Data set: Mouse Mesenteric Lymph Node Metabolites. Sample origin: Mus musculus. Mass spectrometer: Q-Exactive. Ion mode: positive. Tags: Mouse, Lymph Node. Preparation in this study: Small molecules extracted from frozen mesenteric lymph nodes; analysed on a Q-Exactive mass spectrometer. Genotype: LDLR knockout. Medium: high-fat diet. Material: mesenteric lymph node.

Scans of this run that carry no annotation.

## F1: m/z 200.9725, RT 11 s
128.9510 (999), 155.9747 (829), 131.9745 (801), 146.9615 (702), 177.9568 (603), 149.9870 (430), 177.9800 (383), 176.9819 (343), 135.9475 (337), 153.9587 (282)

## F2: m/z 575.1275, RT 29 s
307.0434 (999), 175.0020 (188), 308.0468 (143), 309.0483 (69), 136.0637 (22), 137.0478 (21)

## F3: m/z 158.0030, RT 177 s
125.0028 (999), 97.0077 (401), 106.9920 (327), 55.9349 (320), 128.9510 (303), 146.9615 (255), 135.9457 (165), 153.9562 (126), 131.9745 (102), 113.9640 (94)

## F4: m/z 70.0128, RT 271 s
56.9653 (999), 67.5102 (197), 58.5049 (24)

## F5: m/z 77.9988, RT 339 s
52.0188 (999), 72.9375 (350), 63.9981 (105), 55.0188 (68), 53.0031 (26)

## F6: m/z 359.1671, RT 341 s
359.1670 (999), 164.9999 (123), 357.1513 (108), 90.9477 (77), 168.9972 (73), 209.0294 (67), 189.0085 (64), 229.0364 (57), 72.9381 (55), 166.9789 (52)

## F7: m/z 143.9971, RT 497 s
122.0194 (999), 84.9598 (600), 121.9663 (525), 116.9721 (192), 102.9703 (175), 120.9810 (96), 97.0077 (79), 62.9295 (73), 120.0238 (72), 118.9675 (62)

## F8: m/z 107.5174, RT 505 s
86.0065 (999), 67.9352 (311), 95.0117 (165), 97.0096 (163), 88.0043 (108), 85.0068 (64), 72.9375 (50), 77.0012 (45), 87.0048 (32), 90.9486 (32)
